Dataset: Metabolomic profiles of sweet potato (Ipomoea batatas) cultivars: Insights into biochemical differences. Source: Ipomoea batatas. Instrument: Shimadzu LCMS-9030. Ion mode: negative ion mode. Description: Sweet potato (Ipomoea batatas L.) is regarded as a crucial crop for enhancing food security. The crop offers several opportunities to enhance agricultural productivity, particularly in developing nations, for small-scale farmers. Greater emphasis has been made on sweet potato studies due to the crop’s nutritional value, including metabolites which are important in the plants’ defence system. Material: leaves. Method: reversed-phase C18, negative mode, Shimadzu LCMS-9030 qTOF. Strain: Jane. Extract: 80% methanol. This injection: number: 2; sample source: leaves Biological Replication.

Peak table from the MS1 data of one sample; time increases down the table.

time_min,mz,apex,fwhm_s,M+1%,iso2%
3.98,132.9959,2.3e3,2,-,-
3.98,193.2741,1.9e3,4,-,-
3.98,193.5531,1.8e3,4,-,-
3.98,193.4874,1.6e3,5,-,-
3.98,193.4453,1.5e3,4,-,-
3.98,193.5014,1.5e3,4,-,-
3.98,515.6995,1.5e3,2,-,-
3.98,193.5183,1.3e3,4,-,-
3.98,423.1309,1.1e3,4,-,-
3.98,160.9841,9.8e2,1,-,-
3.98,193.6496,9.5e2,4,-,-
3.98,373.1506,9.4e2,4,-,-
3.98,822.2273,9.1e2,4,-,-
3.98,534.0981,1.9e3,4,-,-
3.98,193.4120,1.8e3,3,-,-
3.98,193.3243,1.8e3,5,-,-
3.98,193.5677,1.6e3,5,-,-
3.98,539.1056,1.4e3,10,-,-
3.98,407.1911,1.4e3,5,-,-
3.98,475.2191,1.4e3,8,-,-
3.98,193.9298,1.2e3,5,-,-
3.98,193.9954,1.1e3,5,-,-
3.98,306.0991,1.1e3,4,-,-
3.98,194.3460,9.1e2,4,-,-
3.99,395.0085,3.3e3,5,21,-
3.99,781.2030,3.0e3,4,-,-
3.99,134.0361,2.5e3,6,-,-
3.99,823.2150,2.5e3,5,44,-
3.99,911.1378,1.4e3,4,-,-
3.99,440.0208,1.3e3,4,-,-
3.99,449.0995,1.3e3,5,-,-
3.99,193.6674,1.3e3,4,-,-
3.99,727.2166,9.6e2,4,-,-
3.99,497.1100,2.2e3,5,44,-
3.99,193.4253,1.4e3,2,-,-
3.99,193.4747,1.3e3,4,-,-
3.99,193.7497,1.0e3,3,-,-
3.99,193.8961,1.0e3,5,-,-
3.99,865.1828,9.0e2,12,-,-
3.99,708.1667,2.8e3,13,-,-
3.99,405.1828,2.3e3,8,-,-
3.99,739.1357,1.8e3,10,-,-
3.99,691.1317,1.4e3,5,-,-
3.99,717.1524,9.8e2,4,-,-
4.00,132.9990,2.0e3,1,-,-
4.00,782.2061,1.5e3,3,-,-
4.00,851.1626,1.4e3,7,-,-
4.00,695.2923,1.3e3,6,54,-
4.00,515.5006,1.1e3,2,-,-
4.00,995.3237,1.1e3,3,-,-
4.00,560.1485,1.6e3,5,-,-
4.00,493.1490,1.6e3,6,-,-
4.00,677.4094,1.3e3,1,-,-
4.00,527.0512,1.2e3,5,-,-
4.01,515.0193,1.9e3,2,-,-
4.01,477.2348,1.8e3,10,-,-
4.01,515.6642,1.3e3,4,-,-
4.01,999.2796,1.4e3,5,-,-
4.01,515.7653,1.3e3,1,-,-
4.01,579.1347,1.1e3,5,-,-
4.01,717.1613,9.1e2,4,-,-
4.01,513.1047,3.4e3,15,-,-
4.01,353.0009,2.9e3,2,-,-
4.01,515.0502,2.5e3,1,-,-
4.01,611.1777,1.9e3,9,-,-
4.01,757.1207,1.5e3,6,40,-
4.01,447.1682,1.4e3,3,-,-
4.01,349.1505,1.3e3,4,-,-
4.01,343.1552,1.3e3,4,-,-
4.01,677.9664,1.2e3,3,-,-
4.01,775.1272,1.2e3,4,-,-
4.01,502.2673,1.1e3,5,-,-
4.01,635.2740,9.7e2,4,-,-
4.02,514.9916,3.1e3,2,-,-
4.02,678.3140,2.3e3,3,-,-
4.02,484.1553,1.8e3,5,-,-
4.02,677.4364,1.3e3,2,-,-
4.02,440.1648,9.2e2,6,-,-
4.02,740.1382,9.2e2,7,-,-
4.02,855.1859,9.1e2,9,-,-
4.02,449.1827,2.9e3,4,-,-
4.02,516.3235,2.1e3,1,-,-
4.02,681.1630,1.3e3,3,-,-
4.02,516.0631,1.1e3,2,-,-
4.03,515.6280,3.3e3,2,-,-
4.03,701.1316,2.2e3,6,50,-
4.03,547.2385,2.0e3,6,43,-
4.03,963.2943,1.7e3,4,-,-
4.03,514.6144,1.2e3,12,-,-
4.03,885.1931,1.2e3,3,58,-
4.03,485.1626,1.1e3,4,-,-
4.03,678.2838,2.7e3,6,-,-
4.03,497.3355,2.6e3,5,43,-
4.03,641.2257,2.1e3,4,35,-
4.03,516.6321,2.1e3,1,-,-
4.03,699.1346,1.9e3,5,64,-
4.03,677.3716,1.3e3,2,-,-
4.03,515.7490,1.2e3,2,-,-
4.03,132.9940,1.2e3,1,-,-
4.03,353.0099,3.4e3,2,-,-
4.03,679.2626,2.5e3,11,40,-
4.03,309.1014,2.0e3,4,-,-
4.03,515.9305,1.8e3,1,54,-
4.03,345.1090,1.8e3,5,-,-
4.03,515.8699,1.5e3,2,-,-
4.03,457.1726,1.4e3,5,-,-
4.03,711.1844,1.1e3,16,-,-
4.04,519.1441,3.5e3,5,-,-
4.04,519.2454,2.9e3,9,-,-
4.04,431.1358,2.1e3,5,-,-
4.04,475.2557,2.0e3,6,44,-
4.04,601.2423,1.4e3,2,-,-
4.04,825.2297,1.1e3,5,-,-
4.04,553.0787,1.0e3,5,-,-
4.04,684.2544,9.7e2,5,-,-
4.04,597.2206,2.8e3,7,31,-
4.04,515.6907,2.1e3,2,58,-
4.04,678.3375,1.4e3,4,-,-
4.04,338.0731,1.4e3,3,42,-
4.04,415.1246,1.1e3,5,-,-
4.04,397.1509,1.0e3,10,-,-
4.04,678.7035,8.9e2,3,-,-
4.05,439.1618,3.4e3,5,-,-
4.05,512.2230,3.2e3,6,-,-
4.05,522.2646,2.1e3,12,30,-
4.05,515.3833,1.0e3,4,102,-
4.05,307.0863,1.0e3,5,-,-
4.05,705.1472,1.5e3,10,-,-
4.05,833.1989,1.1e3,4,-,-
4.05,512.0959,1.1e3,11,-,-
4.05,515.6493,1.0e3,2,-,-
4.05,597.3879,2.7e3,4,31,-
4.05,515.6171,2.6e3,5,-,-
4.05,520.2435,2.0e3,3,-,-
4.05,578.1978,1.6e3,6,-,-
4.05,372.1388,1.4e3,5,-,-
4.05,515.0741,1.0e3,2,-,-
4.06,857.1960,2.0e3,7,-,-
4.06,697.3090,1.4e3,5,-,-
4.06,515.6841,1.3e3,1,-,-
4.06,317.0702,1.3e3,5,-,-
4.06,697.1748,9.3e2,3,-,-
4.06,681.2205,8.8e2,5,-,-
4.06,516.0114,2.1e3,3,-,-
4.06,569.1200,1.9e3,5,-,-
4.06,609.2208,1.8e3,8,-,-
4.06,595.2131,1.5e3,3,-,-
4.06,513.2231,1.3e3,2,-,-
4.06,515.5920,1.3e3,2,-,-
4.06,515.4803,1.3e3,2,-,-
4.06,537.2099,1.2e3,4,-,-
4.06,433.2077,1.1e3,11,-,-
4.06,805.2375,1.0e3,3,-,-
4.06,565.2355,9.5e2,2,-,-
4.06,432.1829,9.3e2,4,-,-
4.06,637.3047,9.1e2,4,-,-
4.06,581.2218,9.1e2,2,-,-
4.06,539.2269,2.2e3,4,-,-
4.06,430.1543,1.6e3,5,-,-
4.06,678.2992,1.5e3,1,-,-
4.06,515.7536,1.5e3,2,-,-
4.06,677.3308,1.5e3,2,-,-
4.06,515.8000,1.2e3,3,-,-
4.06,515.7289,9.3e2,2,-,-
4.06,601.2837,8.9e2,8,-,-
4.07,445.2451,2.5e3,4,-,-
4.07,229.1445,1.6e3,5,-,-
4.07,707.2002,1.6e3,4,47,-
4.07,619.1712,1.3e3,7,-,-
4.07,193.1478,1.2e3,8,-,-
4.07,520.1478,1.2e3,1,-,-
4.07,703.1330,1.1e3,15,-,-
4.07,515.4171,9.1e2,5,-,-
4.07,599.2081,9.0e2,2,-,-
4.07,561.1260,3.0e3,4,32,-
4.07,521.1701,2.2e3,6,37,-
4.07,520.2394,2.0e3,3,-,-
4.07,513.2282,1.1e3,5,-,-
4.07,611.2339,1.0e3,6,-,-
4.08,451.1627,2.4e3,6,-,-
4.08,419.2292,2.3e3,5,-,-
4.08,945.2529,2.1e3,4,-,-
4.08,515.3651,1.9e3,7,-,-
4.08,677.2740,1.4e3,5,-,-
4.08,871.2145,1.3e3,14,-,-
4.08,858.1996,1.0e3,7,-,-
4.08,557.2571,9.9e2,2,-,-
4.08,413.1130,3.3e3,5,19,-
4.08,601.2304,1.5e3,4,-,-
4.08,647.1421,1.5e3,9,-,-
4.08,465.1980,1.3e3,4,-,-
4.08,385.1515,1.1e3,8,-,-
4.08,523.1820,1.8e3,5,-,-
4.08,516.3280,1.6e3,3,-,-
4.08,623.1031,1.5e3,18,-,-
4.08,805.2046,1.4e3,5,-,-
4.08,515.5441,1.2e3,1,-,-
4.08,652.2171,1.1e3,4,66,-
4.08,289.0736,1.0e3,5,-,-
4.09,459.1308,2.0e3,5,-,-
4.09,946.2560,1.1e3,4,-,-
4.09,928.2617,9.2e2,3,-,-
4.09,429.1751,2.6e3,6,-,-
4.09,515.3502,1.8e3,3,-,-
4.09,516.0336,1.8e3,1,-,-
4.09,495.1911,1.5e3,11,-,-
4.09,451.0891,1.5e3,6,-,-
4.09,623.1430,1.4e3,5,-,-
4.09,541.2292,1.2e3,5,-,-
4.09,566.2132,1.2e3,6,-,-
4.10,915.3867,2.5e3,4,48,-
4.10,949.2406,1.9e3,5,52,-
4.10,585.1836,1.2e3,5,-,-
4.10,475.1599,1.1e3,3,-,-
4.10,779.3192,9.1e2,3,-,-
4.10,872.3642,8.8e2,2,-,-
4.10,462.2434,3.3e3,16,-,-
4.10,551.2631,2.3e3,8,-,-
4.10,437.1464,2.3e3,4,-,-
4.10,594.2758,1.4e3,2,-,-
4.10,418.2172,1.4e3,5,-,-
4.10,691.1688,1.3e3,5,-,-
4.10,661.1569,9.9e2,5,-,-
4.10,515.6768,9.5e2,2,-,-
4.10,659.2568,9.1e2,9,-,-
4.10,589.2508,3.3e3,5,30,-
4.10,603.3023,2.9e3,2,-,-
4.10,913.3732,2.4e3,4,53,-
4.10,359.1622,1.9e3,4,-,-
4.10,927.2587,1.6e3,5,-,-
4.10,870.2192,1.0e3,4,-,-
4.10,689.2454,9.8e2,3,-,-
4.10,431.1931,9.5e2,9,-,-
4.10,415.1519,9.4e2,5,-,-
4.11,737.1740,2.8e3,6,46,-
4.11,847.3088,1.4e3,3,-,-
4.11,846.2530,1.4e3,3,-,-
4.11,433.2448,1.4e3,9,-,-
4.11,687.2420,1.1e3,4,-,-
4.11,515.3846,1.0e3,3,-,-
4.11,769.3326,1.0e3,3,-,-
4.11,367.1406,2.6e3,5,27,-
4.11,551.1820,1.5e3,5,-,-
4.11,871.3622,1.5e3,4,-,-
4.11,813.2326,1.3e3,4,-,-
4.11,859.3041,9.5e2,3,-,-
4.11,414.1498,3.2e3,5,-,-
4.11,635.2356,3.1e3,6,39,-
4.11,555.2092,1.6e3,7,-,-
4.11,935.4364,1.5e3,5,61,-
4.11,531.1508,1.4e3,1,-,-
4.11,423.1284,1.1e3,8,-,-
4.11,787.1919,9.8e2,5,-,-
4.11,525.2015,9.5e2,6,-,-
4.12,845.2509,3.0e3,3,-,-
4.12,509.1059,2.2e3,5,40,-
4.12,601.1930,1.6e3,2,-,-
4.12,163.0763,1.4e3,4,-,-
4.12,493.1117,1.3e3,4,-,-
4.12,870.3519,1.1e3,4,-,-
4.12,411.1309,1.1e3,6,-,-
4.12,625.2348,1.1e3,2,-,-
4.12,842.4095,1.0e3,3,-,-
4.12,519.1898,2.5e3,5,40,-
4.12,301.0844,1.9e3,5,43,-
4.12,515.6257,1.5e3,4,-,-
4.12,391.2711,9.4e2,6,-,-
4.13,637.2513,2.8e3,6,-,-
4.13,625.1582,2.7e3,6,-,-
4.13,547.2766,2.2e3,5,36,-
4.13,604.3023,1.9e3,3,-,-
4.13,435.1277,1.7e3,5,-,-
4.13,671.2041,1.3e3,3,-,-
4.13,753.2065,1.2e3,3,-,-
4.13,565.1938,1.1e3,10,-,-
4.13,289.1110,1.0e3,5,-,-
4.13,507.1881,1.0e3,10,-,-
4.13,839.1878,1.0e3,13,-,-
4.13,479.1180,2.5e3,5,-,-
4.13,869.3465,2.1e3,4,-,-
4.13,516.2247,2.0e3,4,-,-
4.13,677.2857,1.9e3,3,-,-
4.13,515.2293,1.6e3,5,-,-
4.13,498.2093,1.6e3,5,41,-
4.13,191.0194,1.5e3,12,-,-
4.13,525.1635,1.4e3,4,-,-
4.13,621.2926,1.4e3,4,-,-
4.13,457.2091,1.1e3,5,-,-
4.13,349.1872,9.5e2,5,-,-
4.14,605.3185,1.4e3,7,-,-
4.14,845.3820,1.4e3,6,-,-
4.14,516.2803,1.1e3,3,-,-
4.14,531.1503,2.0e3,6,-,-
4.14,515.8459,1.1e3,3,-,-
4.14,515.3347,9.3e2,3,-,-
4.15,823.5566,3.5e3,4,49,-
4.15,441.1754,1.8e3,4,-,-
4.15,553.1939,1.6e3,17,-,-
4.15,638.2548,1.1e3,7,-,-
4.15,785.3267,9.0e2,3,-,-
4.15,595.2843,2.5e3,5,-,-
4.15,411.1660,2.4e3,4,23,-
4.15,477.1750,2.2e3,5,35,-
4.15,391.1981,1.8e3,6,-,-
4.15,454.1809,2.1e3,5,-,-
4.15,377.1822,1.5e3,5,-,-
4.15,711.2302,1.0e3,4,-,-
4.16,374.1908,3.2e3,4,23,-
4.16,333.1086,1.6e3,5,-,-
4.16,695.2929,1.3e3,7,-,-
4.16,527.2126,1.1e3,13,-,-
4.16,626.1616,9.9e2,5,-,-
4.16,387.1122,9.4e2,3,-,-
4.16,403.0501,9.4e2,8,-,-
4.16,727.2507,1.5e3,4,-,-
4.16,516.2600,1.4e3,3,-,-
4.16,481.1729,1.4e3,10,-,-
4.16,415.1981,3.0e3,6,29,-
4.16,567.2103,2.0e3,7,35,-
4.16,469.2206,1.7e3,7,-,-
4.16,667.3145,1.5e3,2,-,-
4.16,610.2067,1.4e3,6,-,-
4.17,667.3052,1.7e3,4,-,-
4.17,604.2144,1.7e3,7,-,-
4.17,673.3090,1.7e3,4,52,-
4.17,547.1842,9.8e2,3,-,-
4.17,677.3262,2.6e3,4,-,-
4.17,640.3378,1.9e3,3,71,-
4.18,725.3417,2.7e3,5,-,-
4.18,835.3437,1.9e3,5,53,-
4.18,724.6468,1.6e3,1,51,-
4.18,443.2300,1.3e3,4,-,-
4.18,725.2398,9.4e2,3,-,-
4.18,669.2201,9.2e2,4,-,-
4.18,459.1882,2.3e3,5,31,-
4.18,515.2329,1.6e3,3,-,-
4.18,596.3092,3.3e3,5,78,-
4.18,637.2877,2.2e3,12,34,-
4.18,537.1991,1.5e3,8,-,-
4.18,725.1746,1.5e3,1,-,-
4.18,557.1932,1.4e3,3,-,-
4.18,425.1463,1.0e3,5,-,-
4.18,398.1947,9.5e2,5,-,-
4.18,759.4801,8.8e2,5,-,-
4.19,775.4736,3.1e3,5,-,-
4.19,418.1913,2.1e3,4,-,-
4.19,724.4314,1.1e3,2,-,-
4.19,465.2703,1.0e3,7,-,-
4.19,607.2983,1.8e3,6,-,-
4.19,711.3975,1.6e3,4,47,-
4.19,724.7816,1.2e3,1,-,-
4.19,547.2289,1.2e3,5,-,-
4.19,723.7704,9.7e2,2,-,-
4.19,791.4914,3.1e3,5,49,-
4.19,389.2552,2.1e3,8,-,-
4.19,724.1536,1.3e3,2,-,-
4.19,773.4963,9.1e2,4,56,-
4.19,538.2020,9.1e2,1,-,-
4.20,887.4515,2.4e3,5,-,-
4.20,677.2521,1.5e3,6,-,-
4.20,725.2736,1.3e3,1,-,-
4.20,724.2314,1.3e3,1,-,-
4.20,723.7853,1.1e3,3,-,-
4.20,714.3059,9.8e2,4,-,-
4.20,707.2091,9.8e2,6,-,-
4.20,675.3241,9.6e2,7,-,-
4.20,724.6508,2.4e3,2,-,-
4.20,683.2882,1.6e3,11,-,-
4.20,639.3096,1.3e3,4,-,-
4.20,639.2304,1.2e3,6,-,-
4.20,715.2033,9.7e2,2,-,-
4.20,724.3509,9.4e2,3,-,-
4.21,989.6242,2.7e3,3,54,23
4.21,619.2040,2.5e3,6,-,-
4.21,605.2238,1.8e3,7,41,-
4.21,579.2856,1.7e3,7,-,-
4.21,423.1689,3.5e3,5,35,-
4.21,706.2086,2.5e3,5,-,-
4.21,741.4977,1.9e3,4,26,-
4.21,789.4843,1.2e3,5,-,-
4.21,703.2612,1.1e3,6,-,-
4.21,597.2647,1.0e3,4,-,-
4.21,639.2663,9.9e2,5,-,-
4.21,408.1208,3.0e3,5,32,-
4.21,661.2161,1.8e3,5,-,-
4.21,776.4770,1.3e3,5,-,-
4.21,641.2410,1.2e3,3,-,-
4.21,659.2370,1.0e3,10,-,-
4.21,483.1326,9.8e2,3,-,-
4.21,531.2271,8.9e2,3,-,-
4.22,417.0662,3.2e3,4,-,-
4.22,319.1667,2.3e3,4,-,-
4.22,724.6648,2.2e3,1,-,-
4.22,888.4550,1.1e3,4,-,-
4.22,691.2640,9.6e2,11,-,-
4.22,275.1137,2.4e3,4,-,-
4.22,453.2247,1.9e3,5,-,-
4.22,724.6258,1.2e3,2,-,-
4.22,595.2781,2.3e3,11,-,-
4.22,701.2588,1.7e3,5,-,-
